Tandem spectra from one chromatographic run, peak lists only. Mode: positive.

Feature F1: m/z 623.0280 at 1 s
289.9402:4 331.9514:8 351.9589:7 353.9542:4 393.9698:15 413.9756:11 415.9719:13 455.9868:14 475.9940:19 477.9898:33 540.0054:99 541.0096:8 558.0155:30 623.0325:100

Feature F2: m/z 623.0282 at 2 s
289.9444:5 291.9406:5 331.9532:6 351.9601:7 393.9711:15 413.9768:11 415.9721:10 455.9864:14 475.9930:19 477.9897:25 540.0052:95 541.0102:8 558.0174:26 623.0316:100

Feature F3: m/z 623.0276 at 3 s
331.9518:9 351.9601:5 353.9556:5 393.9706:14 413.9759:10 415.9727:9 455.9872:16 457.9812:5 475.9936:23 477.9889:33 540.0051:86 541.0081:11 558.0175:26 623.0315:100

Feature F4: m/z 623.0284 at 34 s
289.9438:4 331.9528:9 351.9590:6 393.9700:19 413.9734:10 415.9741:14 455.9870:17 475.9939:17 477.9894:28 540.0054:87 541.0138:9 558.0161:30 559.0187:4 623.0325:100

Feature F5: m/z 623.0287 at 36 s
331.9537:7 351.9599:5 393.9692:15 413.9799:7 415.9722:10 455.9856:16 457.9821:5 475.9919:15 477.9892:32 478.9898:4 540.0067:87 541.0090:9 558.0185:27 623.0323:100

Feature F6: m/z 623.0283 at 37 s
331.9534:9 393.9702:14 413.9762:11 415.9732:10 455.9882:16 457.9871:6 475.9920:20 477.9885:31 478.9905:7 540.0063:90 541.0052:11 558.0149:29 559.0199:5 623.0316:100

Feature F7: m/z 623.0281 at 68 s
125.9895:4 331.9512:6 351.9619:7 393.9697:18 413.9758:10 415.9733:14 455.9851:14 457.9831:5 475.9918:16 477.9891:31 540.0073:77 541.0073:8 558.0178:25 623.0318:100

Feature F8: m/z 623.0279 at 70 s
289.9419:6 331.9509:8 351.9590:7 393.9707:18 413.9765:14 415.9720:11 455.9866:15 457.9887:6 475.9924:21 477.9900:32 540.0057:89 541.0081:11 558.0178:34 623.0307:100

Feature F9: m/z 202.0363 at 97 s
84.9598:6 122.9453:5 123.0434:100 124.0469:8 147.9805:6 160.9884:33 176.9796:6 178.9997:8 184.9847:8 197.0118:17

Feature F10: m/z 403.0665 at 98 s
160.9896:12 197.0122:6 203.0018:39 203.9994:7 204.9961:6 209.0114:12 221.0109:88 222.0126:20 230.0150:13 239.0210:100 240.0262:7 254.9996:6 257.0314:61 258.0388:6

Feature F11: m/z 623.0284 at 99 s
331.9541:7 393.9713:12 413.9796:9 415.9694:12 455.9872:12 457.9791:5 475.9976:15 477.9894:32 540.0062:88 541.0070:11 558.0143:22 623.0322:100

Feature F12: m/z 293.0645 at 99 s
120.0757:7 123.0426:100 124.0437:8 136.0739:18 165.0527:12 179.0004:7 197.0089:7 202.0396:12 203.0023:27 207.0234:7 221.0097:22 239.0196:37 240.0184:6 257.0327:19

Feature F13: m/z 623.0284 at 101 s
289.9402:4 331.9530:8 351.9614:5 393.9698:16 413.9778:8 415.9707:9 455.9877:20 457.9805:4 475.9919:19 477.9887:26 540.0061:88 541.0043:10 558.0146:25 623.0317:100

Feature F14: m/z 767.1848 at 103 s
239.0207:5 257.0340:11 403.0730:100 404.0739:19 405.0676:6 421.0776:34 422.0798:14 469.0252:7 578.0043:5 584.1210:5 644.0116:16

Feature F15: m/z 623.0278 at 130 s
331.9546:7 351.9575:6 393.9686:14 413.9768:9 415.9705:11 455.9868:16 457.9865:4 475.9938:13 477.9886:29 478.9888:5 540.0060:85 541.0082:7 558.0156:25 623.0333:100

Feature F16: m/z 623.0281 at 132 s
289.9419:6 331.9547:13 353.9537:9 393.9669:13 413.9765:13 415.9697:11 455.9881:18 457.9816:6 475.9911:22 477.9882:38 540.0060:97 541.0089:12 558.0181:26 623.0325:100

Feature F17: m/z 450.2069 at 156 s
70.0636:4 110.0689:5 120.0782:7 129.0974:5 151.0384:17 195.0646:100 196.0664:10 251.0957:4

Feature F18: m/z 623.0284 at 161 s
331.9538:7 351.9578:8 393.9696:13 413.9733:11 415.9716:10 455.9865:15 457.9818:6 475.9913:15 477.9883:39 478.9849:5 540.0070:91 541.0091:8 558.0158:32 623.0300:100

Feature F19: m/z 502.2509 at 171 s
113.0693:10 147.0402:8 155.1163:49 156.1208:9 172.1429:22 193.0482:9 222.1114:15 234.1128:11 249.0969:11 250.1065:27 308.1930:16 400.1744:8 500.2392:100 502.2507:18

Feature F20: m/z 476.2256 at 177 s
86.0582:8 86.0946:9 110.0692:10 116.0718:7 130.0605:6 177.0556:12 197.1278:8 221.0793:100 222.0841:22 222.1116:23 224.0869:6 240.0428:5 270.1214:7 473.2340:6

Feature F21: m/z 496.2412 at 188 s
120.0813:7 147.0429:9 149.0582:7 161.0579:9 175.0384:56 283.0966:14 309.0772:9 325.1018:11 351.0871:17 408.1451:100 409.1450:34 410.1456:8 425.1726:10 496.2451:82

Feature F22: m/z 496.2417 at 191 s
72.0800:10 149.0553:10 161.0597:10 175.0380:49 176.0405:9 283.0933:8 309.0702:14 325.1059:14 351.0874:23 408.1433:100 409.1483:23 410.1512:8 479.2204:8 496.2442:75

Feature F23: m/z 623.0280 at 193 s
289.9413:7 331.9512:6 351.9597:5 393.9684:21 395.9652:7 413.9774:13 415.9729:11 455.9869:16 475.9927:17 477.9901:36 540.0065:95 541.0081:7 558.0165:24 623.0316:100

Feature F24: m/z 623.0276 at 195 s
289.9409:6 331.9551:10 351.9602:6 353.9528:4 393.9707:13 413.9749:12 415.9722:8 455.9864:15 475.9928:17 477.9894:36 540.0045:80 541.0079:11 558.0142:25 623.0308:100

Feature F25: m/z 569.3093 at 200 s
86.0938:7 120.0774:10 160.0426:6 187.1435:7 207.1091:6 229.1531:7 243.1387:7 301.1543:7 347.1285:6 397.0037:6 425.3684:6 488.7322:6 567.3168:6 569.3137:100

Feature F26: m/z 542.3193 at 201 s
136.0735:4 187.0704:4 188.0699:5 213.1244:4 215.1362:5 265.1426:5 431.3277:5 436.2462:11 436.7509:9 521.2390:4 535.7598:100 536.2625:38 536.7611:17 539.2891:5

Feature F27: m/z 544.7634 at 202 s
86.0958:5 136.0730:4 185.1676:5 215.1415:5 279.1402:4 363.7111:3 430.3303:4 500.2236:4 535.7599:100 536.2610:49 536.7620:29 537.2661:3 542.2200:9 543.2311:8

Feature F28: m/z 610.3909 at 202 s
128.0754:8 159.1222:6 186.0858:6 227.1226:6 259.1247:6 302.1026:7 405.0528:6 418.1832:7 495.1128:8 514.4774:7 592.3843:100 593.3913:48 594.3854:23 608.1901:8

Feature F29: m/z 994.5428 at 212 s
622.0405:6 644.0112:5 672.3198:8 768.3765:100 769.3825:53 770.3745:8 771.3751:5 863.4691:5 991.4860:6 994.5445:65

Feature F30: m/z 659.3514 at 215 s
120.0800:7 159.0774:6 175.0684:11 228.0965:18 229.1535:100 230.1554:9 246.1075:11 268.1271:6 315.1282:7 333.1373:15 493.2888:21 493.7903:10 650.8491:6 659.3588:23

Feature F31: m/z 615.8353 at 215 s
131.0794:13 159.0759:20 201.0849:10 229.1532:100 230.1565:18 246.1096:11 493.2886:47 493.7963:19 494.2937:14 536.8036:12 537.3080:15 537.8188:11 612.3196:12 613.2145:11

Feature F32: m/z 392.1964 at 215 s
120.0795:4 122.0582:24 180.1004:100 181.1049:9 301.1527:23

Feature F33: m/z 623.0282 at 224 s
331.9495:8 351.9576:6 393.9697:17 395.9650:6 413.9763:12 415.9703:9 455.9850:14 475.9903:18 477.9886:35 478.9972:6 540.0059:83 541.0098:9 558.0147:28 623.0330:100

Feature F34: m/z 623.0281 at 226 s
289.9434:5 331.9539:9 351.9571:5 393.9687:15 413.9760:10 415.9729:10 455.9864:15 457.9798:4 475.9926:17 477.9902:35 540.0052:91 541.0123:8 558.0167:27 623.0323:100

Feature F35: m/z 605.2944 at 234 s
331.1635:5 344.1686:4 358.1527:27 359.1600:100 360.1622:18 464.2133:23 465.2203:14 466.2318:15 480.2166:15 481.2184:8 482.2293:14 483.2229:4 587.2916:5 589.3039:6

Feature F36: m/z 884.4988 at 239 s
284.1270:6 414.3343:6 506.2139:6 586.2296:5 639.6277:6 719.1437:6 884.5010:100

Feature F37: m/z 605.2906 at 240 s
70.0651:4 183.0918:4 220.9408:4 330.1560:5 331.1653:10 358.1493:26 359.1584:100 360.1646:24 361.1651:6 464.2103:14 465.2291:10 480.2141:8 481.2090:7 482.2296:6

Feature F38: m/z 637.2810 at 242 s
345.1436:100 346.1469:20 347.1469:4 369.1318:4 389.1675:5 465.2325:4 468.2128:4 508.2111:9 509.2061:14 510.2189:9 514.2247:4 586.2107:5 634.2920:11 637.2745:7

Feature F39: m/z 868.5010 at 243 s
253.2032:1 315.1360:1 335.1442:1 390.8851:1 468.3025:1 481.1798:1 591.3140:1 641.3827:2 671.6004:1 686.7604:1 868.5053:100

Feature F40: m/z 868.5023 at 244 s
129.0539:2 147.1210:2 483.3153:2 591.3232:3 715.2617:2 868.5070:100

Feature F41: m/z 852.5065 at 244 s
463.1071:1 591.3237:1 657.1395:1 770.8106:1 850.1445:1 852.5115:100

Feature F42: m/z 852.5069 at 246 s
116.0678:1 181.0275:1 261.1818:1 587.2053:1 704.7810:1 850.4891:1 852.5119:100

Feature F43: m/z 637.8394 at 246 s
132.0986:8 185.1642:11 229.1534:100 230.1557:16 333.1557:8 345.1419:52 346.1474:10 355.1577:11 358.1964:8 470.2296:39 517.3225:12 583.3093:29 635.2571:8 636.2869:9

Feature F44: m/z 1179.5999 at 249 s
587.2826:8 588.2871:7 589.3008:100 590.3046:45 591.3154:47 592.3212:15 593.3266:3 611.2852:4

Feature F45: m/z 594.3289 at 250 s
343.1648:100 344.1685:39 345.1714:12 466.2317:8 467.2389:7 468.2445:3 591.3160:16 592.3210:8

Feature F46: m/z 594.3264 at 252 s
343.1649:100 344.1684:47 345.1721:18 466.2308:7 467.2394:7 468.2437:4 591.3163:13 592.3236:6

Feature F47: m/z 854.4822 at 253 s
137.0579:4 227.1747:4 374.1472:3 852.3892:4 854.4885:100

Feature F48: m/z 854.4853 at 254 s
147.0676:4 215.1378:3 258.3229:3 271.2016:3 301.1554:4 396.3294:3 525.3078:3 727.2534:3 852.5162:3 854.4913:100

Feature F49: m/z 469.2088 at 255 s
86.0978:6 119.0844:6 140.0527:6 180.0998:6 233.0880:6 290.1826:6 299.1370:12 300.1399:11 308.1981:5 317.1544:7 345.1432:100 346.1489:12 354.2116:10 466.2242:6

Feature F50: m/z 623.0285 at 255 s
229.1525:6 373.1750:7 393.9676:14 413.9791:10 415.9743:12 455.9847:14 457.9855:6 464.2195:7 475.9921:10 477.9893:35 540.0061:87 541.0070:10 558.0180:31 623.0319:100

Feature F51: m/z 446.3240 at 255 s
100.0745:5 121.0996:4 128.0686:16 135.0777:4 156.1009:5 161.1340:7 165.0883:4 271.2042:5 272.2086:3 273.2196:8 428.3159:100 429.3190:34 430.3316:62 431.3318:10

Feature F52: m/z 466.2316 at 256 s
108.0843:4 110.0975:3 124.0749:3 138.0917:4 156.0739:4 180.1004:9 281.1243:4 287.2006:3 297.1230:12 299.1354:8 317.1490:7 327.1332:4 345.1454:100 346.1459:26

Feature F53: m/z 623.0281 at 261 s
331.9540:9 351.9584:6 393.9688:17 413.9758:10 415.9708:11 455.9857:14 457.9825:6 475.9912:16 477.9893:36 478.9854:6 540.0054:81 541.0080:8 558.0119:27 623.0308:100

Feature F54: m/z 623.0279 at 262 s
289.9439:5 331.9526:5 351.9603:4 393.9704:11 413.9770:11 415.9734:11 455.9877:10 457.9829:5 475.9954:16 477.9886:29 540.0062:79 541.0115:15 558.0162:27 623.0312:100

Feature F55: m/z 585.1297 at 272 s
304.0623:98 305.0625:11 306.0534:9 343.1317:6 343.1674:11 344.1616:6 391.1889:5 431.1299:5 450.1987:20 451.2076:7 464.2174:25 465.2271:100 466.2305:36 467.2345:7

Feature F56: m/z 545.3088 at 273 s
107.0467:5 165.0960:5 232.8653:4 298.0925:5 299.1747:100 300.1766:26 304.0665:7 407.1757:4 417.7042:5 420.2262:5 421.2382:15 447.2444:5 476.1554:5 543.3232:5

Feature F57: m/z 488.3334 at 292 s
121.0661:8 156.0981:7 161.1316:33 165.0898:9 271.2043:66 272.2075:15 381.2822:28 382.2797:10 410.3048:26 411.3088:14 428.3152:100 429.3190:28 470.3261:11 488.3348:37

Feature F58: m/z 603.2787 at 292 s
180.1022:8 297.1225:30 298.1262:9 299.1367:52 300.1448:8 301.1520:11 450.2035:45 451.2083:18 460.1866:27 461.1945:7 478.1974:100 479.2003:44 585.2706:26 586.2723:13

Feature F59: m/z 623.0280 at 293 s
325.1179:6 331.9497:4 351.9563:4 393.9702:14 413.9815:9 415.9714:8 455.9862:13 475.9940:14 477.9892:24 540.0066:68 541.0096:11 558.0157:19 559.0131:5 623.0319:100

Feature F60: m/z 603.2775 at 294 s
297.1241:24 298.1274:10 299.1398:100 300.1417:28 301.1563:20 303.1338:9 450.2022:21 451.2018:12 460.1859:29 461.1858:8 478.1966:79 479.2038:30 585.2706:15 586.2783:21

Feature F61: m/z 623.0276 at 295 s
325.1193:6 331.9564:7 351.9627:8 393.9706:17 413.9755:12 415.9739:11 455.9863:20 475.9947:15 477.9888:29 478.9818:6 540.0057:87 541.0086:10 558.0135:28 623.0321:100

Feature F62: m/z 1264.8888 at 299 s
203.1007:5 644.0051:14 1191.5166:4 1261.7853:4 1262.3014:5 1262.8040:4 1264.9010:100

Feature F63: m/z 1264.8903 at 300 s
203.1022:6 1106.9431:3 1133.3323:3 1264.9015:100

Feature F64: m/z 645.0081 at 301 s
102.0665:30 119.0819:25 133.0860:100 144.0764:31 146.0917:25 155.0994:25 177.1111:45 180.1045:21 188.1040:31 234.1107:38 236.1250:21 359.1940:38 643.3408:30 645.0142:23

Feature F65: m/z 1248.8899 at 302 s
203.1018:5 1103.6462:6 1178.3502:4 1243.8905:4 1248.8988:100

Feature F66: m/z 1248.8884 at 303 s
203.1015:7 1120.9868:4 1184.3557:4 1217.5099:4 1229.9507:4 1248.9033:100

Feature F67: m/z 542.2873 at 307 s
103.0396:5 162.1106:100 163.1142:12 339.1678:8 381.1852:7 483.2108:11 485.2168:4

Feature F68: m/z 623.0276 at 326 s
291.9377:5 331.9534:5 351.9594:7 393.9675:19 413.9765:13 415.9702:8 455.9890:17 457.9829:5 475.9920:14 477.9892:28 540.0076:91 541.0084:8 558.0168:25 623.0320:100

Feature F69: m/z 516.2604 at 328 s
131.0795:3 215.1787:3 395.2281:3 429.2314:34 430.2330:3 447.2417:33 448.2535:8 465.2518:100 466.2568:18 467.2615:7 493.2474:3

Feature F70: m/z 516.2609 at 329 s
107.0832:6 262.1494:7 296.1446:6 385.1818:5 429.2296:26 430.2287:13 447.2439:39 448.2404:10 463.2902:6 465.2516:100 466.2501:15 467.2551:10 505.2702:6 513.3293:5

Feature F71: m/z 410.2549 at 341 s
161.1330:25 215.1834:20 290.2102:17 297.2236:18 309.2573:100 310.2635:17 311.2038:17 337.2488:30 355.2642:56 356.2742:22 373.2696:30 401.2513:47 408.1875:22 410.2537:23

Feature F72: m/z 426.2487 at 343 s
215.1740:9 229.1606:6 285.1820:9 285.2426:29 295.1780:7 325.2509:33 335.2311:7 353.2458:7 371.2579:20 399.2423:10 408.2420:27 408.7449:7 417.2423:24 426.2523:100

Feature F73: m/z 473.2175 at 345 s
147.1149:5 409.2102:10 411.2527:12 412.2501:5 427.2159:53 428.2181:15 429.2253:4 433.2314:7 434.2433:6 445.2265:100 446.2287:20 447.2285:4 463.2363:20 471.2807:6

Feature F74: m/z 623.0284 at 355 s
248.9796:4 269.9391:6 331.9546:12 353.9541:5 393.9704:11 413.9798:7 415.9712:13 455.9852:14 475.9962:16 477.9893:32 540.0049:85 541.0095:9 558.0130:24 623.0316:100

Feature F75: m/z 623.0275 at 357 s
289.9395:4 331.9523:7 351.9604:8 353.9518:7 393.9715:16 413.9755:11 415.9736:12 455.9889:14 475.9949:17 477.9889:31 540.0051:86 541.0056:9 558.0174:24 623.0316:100

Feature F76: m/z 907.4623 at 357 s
414.0027:3 742.9901:3 764.7100:3 907.4705:100

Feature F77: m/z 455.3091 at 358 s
93.0682:6 119.0850:9 147.1142:6 151.0751:5 159.1123:6 192.1000:5 285.2359:5 358.2798:6 415.2852:34 416.3018:5 433.2877:6 455.3127:100

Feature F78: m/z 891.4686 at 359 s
85.0290:3 133.0718:2 163.0591:3 273.2230:2 417.3368:2 455.3153:5 457.3154:2 458.3309:2 479.2495:2 499.2879:2 517.2973:2 784.9852:2 888.4807:2 891.4742:100

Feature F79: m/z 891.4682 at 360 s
147.0609:2 163.0629:3 201.1642:2 283.2379:2 303.1623:2 417.3365:3 455.3078:5 495.2920:2 891.4758:100

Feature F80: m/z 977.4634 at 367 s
215.0493:5 233.0621:7 369.4134:5 933.4782:6 977.4686:100

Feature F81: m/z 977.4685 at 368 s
233.0673:10 415.3275:4 517.8525:4 689.4085:4 977.4688:100

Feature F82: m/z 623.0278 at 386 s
289.9424:4 331.9489:4 393.9682:12 413.9754:7 415.9741:7 455.9899:14 457.9820:4 475.9928:11 477.9915:25 540.0049:76 541.0148:8 558.0173:22 623.0317:100

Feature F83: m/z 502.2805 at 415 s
397.2431:23 398.2430:8 415.2525:56 416.2541:14 417.2525:4 433.2619:68 434.2644:14 451.2724:100 452.2783:23 453.2772:5 499.3411:5 499.3747:4

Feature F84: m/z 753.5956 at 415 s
135.1162:6 163.1455:5 169.1228:6 177.1624:7 191.1769:5 195.1378:5 209.1514:7 249.1835:6 323.2728:11 341.2829:16 342.2868:8 359.2946:100 360.2947:26 361.3018:4

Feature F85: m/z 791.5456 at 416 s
359.2979:4 415.2509:19 416.2603:4 433.2607:47 434.2613:7 451.2718:100 452.2727:19 453.2760:6 791.5489:53

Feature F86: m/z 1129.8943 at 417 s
149.1263:4 177.1602:4 341.2769:7 342.2906:4 357.2776:4 359.2962:100 360.2982:39 361.2975:3 699.5646:8 735.5870:11 736.6082:7 753.6028:8 814.6146:3

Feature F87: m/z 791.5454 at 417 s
415.2497:33 416.2562:3 433.2642:26 434.2653:11 451.2714:100 452.2801:21 621.4161:4 791.5505:52

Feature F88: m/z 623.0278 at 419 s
125.9892:5 331.9496:10 333.9479:6 351.9589:7 393.9715:20 413.9783:8 415.9715:10 455.9853:15 475.9946:22 477.9891:32 540.0062:92 541.0103:6 558.0186:30 623.0334:100

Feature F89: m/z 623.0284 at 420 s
269.9384:6 331.9500:10 351.9613:5 393.9721:20 413.9753:8 415.9716:15 455.9867:15 457.9857:5 475.9941:20 477.9917:29 540.0064:98 541.0076:9 558.0159:27 623.0314:100

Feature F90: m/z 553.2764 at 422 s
123.1203:4 279.2344:6 419.2532:12 431.2477:9 449.2517:15 451.2102:5 481.2722:6 482.2556:4 491.2079:5 505.2794:6 509.2632:7 510.2603:4 525.2927:5 553.2809:100

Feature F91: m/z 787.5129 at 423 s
413.2338:13 414.2408:4 419.2490:2 431.2470:17 432.2495:6 449.2560:48 450.2609:11 451.2592:2 600.3737:2 600.8837:4 609.3851:2 785.4741:2 787.5175:100

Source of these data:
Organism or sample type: Homo sapiens
Instrument: maXis
Preparation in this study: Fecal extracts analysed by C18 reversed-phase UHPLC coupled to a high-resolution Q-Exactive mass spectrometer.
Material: feces
Clinical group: ulcerative colitis
Project: IBD Severity Part 2 Human Samples
MassIVE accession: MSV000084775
